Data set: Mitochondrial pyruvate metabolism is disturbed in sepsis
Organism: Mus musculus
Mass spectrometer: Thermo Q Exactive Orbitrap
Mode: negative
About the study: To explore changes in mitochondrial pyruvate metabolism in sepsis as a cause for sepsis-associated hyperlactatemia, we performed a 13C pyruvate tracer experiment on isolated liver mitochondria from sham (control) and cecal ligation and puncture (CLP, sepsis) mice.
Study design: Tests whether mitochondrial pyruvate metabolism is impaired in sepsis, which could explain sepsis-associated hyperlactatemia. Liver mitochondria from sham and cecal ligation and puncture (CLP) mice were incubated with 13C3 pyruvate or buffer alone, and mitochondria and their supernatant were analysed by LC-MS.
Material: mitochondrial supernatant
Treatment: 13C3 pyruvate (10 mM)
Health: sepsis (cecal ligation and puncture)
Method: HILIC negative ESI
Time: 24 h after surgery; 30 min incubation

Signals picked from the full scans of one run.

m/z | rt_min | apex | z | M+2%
236.971 | 10.69 | 1.6e6 | - | -
204.904 | 10.69 | 5.4e5 | - | -
240.124 | 10.69 | 3.3e5 | - | -
118.927 | 10.71 | 8.4e5 | - | -
201.025 | 10.72 | 1.4e6 | - | -
238.869 | 10.72 | 4.6e5 | - | -
300.126 | 10.74 | 8.8e5 | - | -
210.090 | 10.74 | 6.2e5 | - | -
240.870 | 10.74 | 6.2e5 | - | -
240.123 | 10.74 | 3.1e5 | - | -
155.002 | 10.75 | 9.6e6 | - | -
127.001 | 10.75 | 2.2e6 | - | -
318.227 | 10.75 | 1.7e6 | - | -
139.038 | 10.75 | 6.8e5 | - | -
185.043 | 10.76 | 3.4e6 | - | -
235.973 | 10.76 | 2.7e6 | - | -
147.030 | 10.76 | 5.5e5 | - | -
167.033 | 10.76 | 3.8e5 | - | -
302.232 | 10.78 | 1.3e6 | - | -
156.001 | 10.78 | 5.6e5 | - | -
234.872 | 10.78 | 4.2e5 | - | -
346.294 | 10.78 | 3.3e5 | - | -
157.012 | 10.79 | 4.6e5 | - | -
169.050 | 10.79 | 4.6e5 | - | -
194.095 | 10.80 | 8.5e5 | - | -
117.056 | 10.81 | 6.8e6 | 1 | -
234.134 | 10.81 | 1.9e6 | - | -
146.966 | 10.81 | 1.0e6 | - | -
251.014 | 10.81 | 6.3e5 | - | -
115.040 | 10.82 | 3.9e6 | - | -
94.981 | 10.82 | 2.9e6 | - | -
171.986 | 10.82 | 1.8e6 | - | -
161.914 | 10.82 | 1.4e6 | - | -
199.059 | 10.82 | 5.5e5 | - | -
232.118 | 10.82 | 3.6e5 | - | -
201.957 | 10.82 | 3.5e5 | - | -
143.991 | 10.83 | 1.7e6 | - | -
213.038 | 10.83 | 1.2e6 | - | -
401.129 | 10.83 | 6.9e5 | - | -
317.975 | 10.83 | 5.6e5 | - | -
237.871 | 10.83 | 4.0e5 | - | -
124.984 | 10.83 | 3.7e5 | - | -
185.007 | 10.83 | 3.3e5 | - | -
240.124 | 10.84 | 3.3e5 | - | -
146.966 | 10.86 | 1.0e6 | - | -
156.991 | 10.87 | 5.2e5 | - | -
155.035 | 10.87 | 4.2e5 | - | -
169.051 | 10.89 | 4.7e5 | - | -
223.020 | 10.91 | 1.5e6 | - | -
115.920 | 10.92 | 8.6e5 | - | -
103.039 | 10.92 | 8.1e5 | - | -
87.010 | 10.92 | 3.1e5 | - | -
117.056 | 10.94 | 6.8e6 | - | -
240.124 | 10.99 | 3.2e5 | - | -
145.062 | 11.01 | 9.8e5 | - | -
146.966 | 11.01 | 9.1e5 | - | -
158.893 | 11.01 | 4.5e5 | - | -
186.150 | 11.01 | 3.7e5 | - | -
144.967 | 11.01 | 3.2e5 | - | -
176.909 | 11.02 | 4.9e5 | - | -
182.996 | 11.04 | 5.6e5 | - | -
262.129 | 11.04 | 4.0e5 | - | -
169.012 | 11.04 | 5.9e6 | 1 | 5
197.006 | 11.04 | 2.2e6 | - | -
159.122 | 11.04 | 4.4e5 | - | -
178.973 | 11.04 | 3.4e5 | - | -
136.061 | 11.04 | 3.4e5 | - | -
147.030 | 11.05 | 4.7e5 | - | -
174.077 | 11.06 | 3.6e5 | - | -
122.025 | 11.07 | 4.7e6 | - | -
75.009 | 11.10 | 6.5e6 | - | -
89.024 | 11.10 | 4.4e6 | - | -
205.071 | 11.10 | 1.4e6 | - | -
146.966 | 11.10 | 7.0e5 | - | -
155.035 | 11.10 | 5.3e5 | - | -
390.230 | 11.12 | 1.1e6 | - | -
158.893 | 11.12 | 4.0e5 | - | -
99.009 | 11.13 | 1.6e6 | - | -
86.061 | 11.13 | 7.5e5 | - | -
173.045 | 11.13 | 4.0e5 | - | -
418.225 | 11.13 | 3.7e5 | - | -
117.056 | 11.17 | 6.3e6 | - | -
119.035 | 11.17 | 4.8e6 | - | -
88.012 | 11.17 | 1.8e6 | - | -
147.030 | 11.17 | 5.1e5 | - | -
158.893 | 11.22 | 3.9e5 | - | -
240.124 | 11.23 | 4.0e5 | - | -
147.030 | 11.24 | 4.8e5 | - | -
173.909 | 11.24 | 3.3e5 | - | -
155.035 | 11.25 | 5.5e5 | - | -
155.035 | 11.30 | 4.8e5 | - | -
158.893 | 11.30 | 3.8e5 | - | -
147.030 | 11.32 | 5.0e5 | - | -
205.091 | 11.33 | 1.4e6 | - | -
158.893 | 11.33 | 4.2e5 | - | -
240.124 | 11.39 | 4.1e5 | - | -
147.030 | 11.40 | 5.5e5 | - | -
172.062 | 11.40 | 5.0e5 | - | -
100.934 | 11.42 | 8.2e6 | - | -
155.035 | 11.45 | 5.1e5 | - | -
153.019 | 11.49 | 3.5e5 | - | -
240.048 | 11.49 | 3.3e5 | - | -
88.004 | 11.50 | 6.2e5 | - | -
240.124 | 11.52 | 4.2e5 | - | -
155.035 | 11.53 | 6.4e5 | - | -
133.051 | 11.55 | 2.6e6 | 1 | -
158.046 | 11.55 | 1.1e6 | - | -
158.893 | 11.55 | 3.8e5 | - | -
156.999 | 11.55 | 3.7e5 | - | -
116.921 | 11.59 | 3.8e6 | - | -
142.051 | 11.59 | 1.9e6 | - | -
147.030 | 11.59 | 4.7e5 | - | -
133.924 | 11.59 | 4.3e5 | - | -
100.934 | 11.66 | 8.3e6 | - | -
166.087 | 11.66 | 2.9e6 | - | -
147.030 | 11.68 | 4.6e5 | - | -
200.056 | 11.68 | 3.8e5 | - | -
203.056 | 11.69 | 2.8e6 | - | -
155.035 | 11.69 | 7.2e5 | - | -
240.124 | 11.69 | 4.9e5 | - | -
214.072 | 11.70 | 3.2e5 | - | -
126.056 | 11.73 | 4.9e5 | - | -
100.934 | 11.74 | 8.0e6 | - | -
160.062 | 11.74 | 1.2e6 | - | -
156.067 | 11.76 | 1.4e6 | - | -
184.061 | 11.79 | 3.9e6 | - | -
139.040 | 11.79 | 3.9e5 | - | -
214.071 | 11.83 | 3.5e5 | - | -
170.082 | 11.84 | 3.1e6 | - | -
116.035 | 11.84 | 9.8e5 | - | -
147.030 | 11.84 | 4.5e5 | - | -
185.065 | 11.84 | 3.7e5 | - | -
211.022 | 11.85 | 7.1e5 | - | -
200.165 | 11.87 | 2.5e6 | 1 | -
185.045 | 11.87 | 1.0e6 | - | -
114.020 | 11.87 | 7.7e5 | - | -
111.045 | 11.87 | 5.0e5 | - | -
224.092 | 11.87 | 4.8e5 | - | -
186.002 | 11.87 | 3.3e5 | - | -
100.934 | 11.88 | 8.5e6 | - | -
123.045 | 11.88 | 6.9e5 | - | -
227.041 | 11.88 | 6.5e5 | - | -
233.102 | 11.94 | 6.3e5 | - | -
214.071 | 12.00 | 3.8e5 | - | -
155.002 | 12.03 | 8.5e6 | - | -
214.071 | 12.03 | 4.4e5 | - | -
155.002 | 12.10 | 8.2e6 | - | -
153.056 | 12.11 | 8.6e5 | - | -
109.066 | 12.16 | 4.0e5 | - | -
100.934 | 12.17 | 8.3e6 | - | -
99.045 | 12.17 | 1.1e6 | - | -
147.030 | 12.17 | 4.4e5 | - | -
246.134 | 12.18 | 4.4e5 | - | -
141.019 | 12.18 | 4.1e5 | - | -
218.103 | 12.19 | 3.9e6 | 1 | -
153.056 | 12.19 | 7.9e5 | - | -
220.082 | 12.21 | 1.0e6 | - | -
101.023 | 12.25 | 5.0e5 | - | -
352.156 | 12.29 | 6.8e6 | 1 | 3
225.038 | 12.29 | 9.8e5 | - | -
432.241 | 12.29 | 3.7e5 | - | -
100.934 | 12.30 | 8.6e6 | - | -
183.027 | 12.30 | 4.8e6 | 1 | -
187.061 | 12.30 | 3.5e6 | 1 | -
234.098 | 12.30 | 2.5e6 | 1 | -
147.066 | 12.30 | 1.7e6 | - | -
350.162 | 12.32 | 3.8e5 | - | -
139.040 | 12.32 | 3.1e5 | - | -
265.030 | 12.33 | 4.2e5 | - | -
99.926 | 12.35 | 2.7e6 | - | -
197.012 | 12.35 | 4.0e5 | - | -
103.029 | 12.37 | 4.2e5 | - | -
171.030 | 12.39 | 3.8e5 | - | -
353.156 | 12.41 | 4.5e5 | - | -
214.071 | 12.41 | 3.9e5 | - | -
100.040 | 12.44 | 5.1e5 | - | -
101.026 | 12.45 | 4.6e5 | - | -
158.893 | 12.45 | 3.3e5 | - | -
139.040 | 12.48 | 3.1e5 | - | -
171.030 | 12.49 | 3.5e5 | - | -
219.143 | 12.51 | 8.4e5 | - | -
147.030 | 12.51 | 5.6e5 | - | -
171.086 | 12.51 | 3.3e5 | - | -
158.893 | 12.51 | 3.3e5 | - | -
154.015 | 12.55 | 2.7e6 | 1 | -
211.058 | 12.55 | 3.9e5 | - | -
114.092 | 12.56 | 2.2e6 | 1 | -
189.077 | 12.56 | 1.9e6 | - | -
186.077 | 12.56 | 1.5e6 | - | -
230.103 | 12.56 | 5.6e5 | - | -
152.072 | 12.56 | 5.3e5 | - | -
147.030 | 12.56 | 5.2e5 | - | -
112.040 | 12.58 | 5.1e5 | - | -
389.243 | 12.59 | 3.9e5 | - | -
212.056 | 12.61 | 5.3e5 | - | -
139.040 | 12.61 | 3.3e5 | - | -
218.139 | 12.62 | 7.4e6 | - | -
147.030 | 12.64 | 6.0e5 | - | -
139.040 | 12.65 | 3.7e5 | - | -
226.072 | 12.65 | 3.4e5 | - | -
113.024 | 12.66 | 4.3e6 | - | -
158.893 | 12.66 | 3.6e5 | - | -
198.077 | 12.70 | 1.0e6 | - | -
157.051 | 12.76 | 9.0e5 | - | -
316.138 | 12.76 | 5.3e5 | - | -
139.040 | 12.76 | 3.9e5 | - | -
155.002 | 12.82 | 8.2e6 | - | -
144.067 | 12.82 | 2.4e6 | 1 | -
168.067 | 12.82 | 1.1e6 | - | -
210.077 | 12.82 | 5.9e5 | - | -
139.040 | 12.82 | 4.2e5 | - | -
129.056 | 12.83 | 5.4e6 | 1 | -
115.004 | 12.83 | 1.1e6 | - | -
246.170 | 12.83 | 4.5e5 | - | -
284.113 | 12.85 | 3.2e5 | - | -
147.030 | 12.88 | 6.9e5 | - | -
141.019 | 12.88 | 4.6e5 | - | -
135.045 | 12.90 | 4.9e5 | - | -
139.040 | 12.90 | 4.4e5 | - | -
169.017 | 12.92 | 1.4e6 | - | -
89.049 | 12.92 | 7.5e5 | - | -
171.030 | 12.92 | 4.3e5 | - | -
183.033 | 12.96 | 4.5e5 | - | -
112.986 | 12.97 | 5.7e6 | - | -
129.056 | 12.97 | 5.1e6 | - | -
169.048 | 12.97 | 3.3e6 | - | -
88.048 | 12.99 | 7.5e6 | - | -
147.030 | 12.99 | 8.1e5 | - | -
155.002 | 13.00 | 8.2e6 | - | -
302.159 | 13.02 | 9.4e5 | 1 | -
228.087 | 13.02 | 5.3e5 | - | -
173.101 | 13.02 | 4.6e5 | - | -
171.030 | 13.02 | 4.3e5 | - | -
304.175 | 13.02 | 3.1e5 | - | -
242.139 | 13.03 | 3.0e6 | 1 | -
226.108 | 13.03 | 1.3e6 | - | -
238.108 | 13.03 | 1.1e6 | 1 | -
139.040 | 13.07 | 5.0e5 | - | -
156.103 | 13.09 | 4.6e6 | - | -
125.061 | 13.09 | 1.3e6 | - | -
147.030 | 13.09 | 1.1e6 | - | -
230.176 | 13.09 | 9.1e5 | - | -
318.154 | 13.13 | 3.5e5 | - | -
288.108 | 13.14 | 3.4e5 | - | -
141.056 | 13.17 | 2.2e6 | - | -
169.051 | 13.17 | 1.8e6 | 1 | -
155.002 | 13.18 | 8.4e6 | - | -
182.046 | 13.18 | 4.4e5 | - | -
83.050 | 13.18 | 3.8e5 | - | -
171.066 | 13.24 | 2.7e6 | - | -
150.056 | 13.26 | 1.2e6 | - | -
147.030 | 13.30 | 2.0e6 | - | -
171.030 | 13.31 | 3.4e5 | - | -
194.118 | 13.31 | 3.2e5 | - | -
103.004 | 13.32 | 3.3e6 | - | -
139.040 | 13.32 | 4.0e5 | - | -
154.087 | 13.34 | 2.3e6 | - | -
189.064 | 13.34 | 1.3e6 | - | -
126.020 | 13.39 | 9.6e5 | - | -
155.035 | 13.40 | 3.1e5 | - | -
401.116 | 13.42 | 2.2e6 | 1 | -
417.081 | 13.42 | 1.4e6 | 1 | -
578.330 | 13.42 | 5.1e5 | - | -
217.003 | 13.45 | 5.8e5 | - | -
423.098 | 13.45 | 4.3e5 | - | -
171.030 | 13.45 | 3.2e5 | - | -
127.040 | 13.47 | 3.8e6 | - | -
94.981 | 13.47 | 3.4e6 | - | -
108.996 | 13.47 | 1.7e6 | - | -
212.910 | 13.47 | 8.1e5 | - | -
155.035 | 13.47 | 3.5e5 | - | -
128.072 | 13.48 | 5.8e5 | - | -
230.139 | 13.49 | 4.5e5 | - | -
240.124 | 13.50 | 7.8e5 | - | -
147.030 | 13.53 | 4.2e6 | - | -
258.206 | 13.54 | 4.4e5 | - | -
139.040 | 13.54 | 3.4e5 | - | -
240.087 | 13.57 | 3.8e5 | - | -
143.071 | 13.62 | 4.8e6 | - | -
228.196 | 13.63 | 6.6e5 | - | -
251.055 | 13.63 | 5.8e5 | - | -
164.072 | 13.63 | 3.9e5 | - | -
199.022 | 13.64 | 3.4e5 | - | -
433.054 | 13.65 | 8.0e5 | - | -
134.025 | 13.66 | 4.2e5 | - | -
172.958 | 13.69 | 5.5e6 | - | -
143.071 | 13.69 | 5.2e6 | 1 | -
188.093 | 13.69 | 2.3e6 | - | -
186.973 | 13.69 | 1.3e6 | - | -
154.947 | 13.69 | 1.1e6 | - | -
173.957 | 13.69 | 5.4e5 | - | -
139.040 | 13.69 | 3.7e5 | - | -
271.202 | 13.71 | 5.4e5 | - | -
191.092 | 13.72 | 1.5e6 | - | -
274.165 | 13.72 | 1.0e6 | - | -
129.019 | 13.74 | 4.3e6 | - | -
183.066 | 13.74 | 3.4e5 | - | -
133.013 | 13.77 | 6.4e5 | - | -
214.108 | 13.81 | 9.1e5 | - | -
179.035 | 13.83 | 5.3e5 | - | -
256.118 | 13.84 | 1.0e6 | - | -
103.040 | 13.85 | 7.3e6 | - | -
161.082 | 13.85 | 1.8e6 | - | -
99.006 | 13.85 | 6.2e5 | - | -
137.061 | 13.85 | 3.4e5 | - | -
255.106 | 13.86 | 3.9e5 | - | -
254.960 | 13.86 | 3.2e5 | - | -
199.007 | 13.87 | 3.6e5 | - | -
174.955 | 13.87 | 3.6e5 | - | -
232.978 | 13.88 | 8.1e5 | - | -
172.958 | 13.89 | 5.0e6 | - | -
140.072 | 13.89 | 3.3e5 | - | -
143.071 | 13.92 | 4.7e6 | - | -
240.124 | 13.92 | 7.3e5 | - | -
342.246 | 13.92 | 3.2e5 | - | -
182.082 | 13.93 | 1.2e6 | - | -
353.160 | 13.93 | 3.6e5 | - | -
252.123 | 13.95 | 8.8e5 | - | -
223.085 | 13.95 | 4.1e5 | - | -
279.045 | 13.96 | 3.1e5 | - | -
312.144 | 13.97 | 4.4e5 | - | -
253.069 | 13.98 | 4.6e5 | - | -
141.019 | 14.00 | 3.7e5 | - | -
158.082 | 14.01 | 3.3e6 | - | -
166.051 | 14.01 | 6.1e5 | - | -
210.040 | 14.01 | 5.4e5 | - | -
197.043 | 14.03 | 3.4e6 | - | -
242.176 | 14.05 | 5.6e5 | - | -
270.097 | 14.09 | 5.2e5 | - | -
129.019 | 14.10 | 6.5e6 | 1 | -
206.118 | 14.10 | 4.3e5 | - | -
115.042 | 14.10 | 4.1e5 | - | -
254.103 | 14.13 | 2.9e6 | - | -
214.181 | 14.14 | 7.3e6 | 1 | -
148.033 | 14.14 | 1.5e6 | 1 | -
341.243 | 14.16 | 1.6e6 | - | -
115.042 | 14.17 | 4.0e5 | - | -
152.047 | 14.19 | 4.4e5 | - | -
286.165 | 14.19 | 8.2e5 | - | -
263.212 | 14.19 | 3.6e5 | - | -
129.092 | 14.22 | 1.2e6 | - | -
130.087 | 14.22 | 7.9e5 | - | -
131.035 | 14.23 | 6.6e6 | 1 | -
85.066 | 14.23 | 4.8e5 | - | -
172.134 | 14.23 | 3.8e5 | - | -
141.019 | 14.23 | 3.8e5 | - | -
163.025 | 14.24 | 3.5e5 | - | -
227.936 | 14.25 | 3.1e5 | - | -
200.945 | 14.29 | 3.1e5 | - | -
149.009 | 14.30 | 5.6e5 | - | -
188.056 | 14.32 | 4.3e6 | 1 | -
182.118 | 14.32 | 6.8e5 | - | -
96.960 | 14.37 | 7.8e6 | - | -
161.046 | 14.37 | 4.8e6 | - | -
216.909 | 14.37 | 3.6e5 | - | -
270.134 | 14.38 | 6.9e5 | - | -
260.149 | 14.38 | 6.5e5 | - | -
248.998 | 14.42 | 3.8e5 | - | -
166.996 | 14.43 | 2.5e6 | - | -
155.035 | 14.43 | 3.8e5 | - | -
227.017 | 14.44 | 4.5e5 | - | -
118.999 | 14.45 | 8.5e5 | - | -
200.949 | 14.46 | 3.8e5 | - | -
244.939 | 14.47 | 9.2e5 | - | -
299.920 | 14.47 | 4.4e5 | - | -
243.050 | 14.48 | 3.9e5 | - | -
264.963 | 14.48 | 3.6e5 | - | -
276.965 | 14.50 | 3.6e5 | - | -
175.025 | 14.50 | 3.0e5 | - | -
141.019 | 14.53 | 5.9e5 | - | -
191.020 | 14.55 | 5.5e5 | - | -
162.049 | 14.55 | 3.4e5 | - | -
173.082 | 14.56 | 5.5e6 | 1 | -
201.077 | 14.56 | 9.8e5 | - | -
88.988 | 14.61 | 9.9e6 | - | -
147.030 | 14.61 | 3.5e6 | - | -
124.040 | 14.61 | 7.8e5 | - | -
173.009 | 14.61 | 4.8e5 | - | -
98.956 | 14.62 | 3.6e5 | - | -
131.071 | 14.63 | 1.4e6 | - | -
236.129 | 14.67 | 3.4e5 | - | -
111.082 | 14.69 | 7.7e6 | - | -
254.139 | 14.69 | 4.0e5 | - | -
155.035 | 14.72 | 3.5e5 | - | -
153.056 | 14.73 | 1.4e6 | - | -
171.911 | 14.74 | 4.1e5 | - | -
226.144 | 14.75 | 3.3e6 | - | -
156.067 | 14.75 | 1.2e6 | - | -
188.913 | 14.78 | 3.7e5 | - | -
292.103 | 14.79 | 3.3e5 | - | -
115.920 | 14.81 | 7.0e5 | - | -
133.014 | 14.83 | 4.7e6 | - | -
147.030 | 14.83 | 2.2e6 | - | -
170.991 | 14.83 | 9.4e5 | - | -
284.110 | 14.83 | 5.4e5 | - | -
227.148 | 14.83 | 4.9e5 | - | -
113.061 | 14.85 | 1.3e6 | - | -
440.049 | 14.86 | 1.0e6 | 1 | 43
173.082 | 14.88 | 5.3e6 | - | -
145.051 | 14.88 | 4.6e6 | - | -
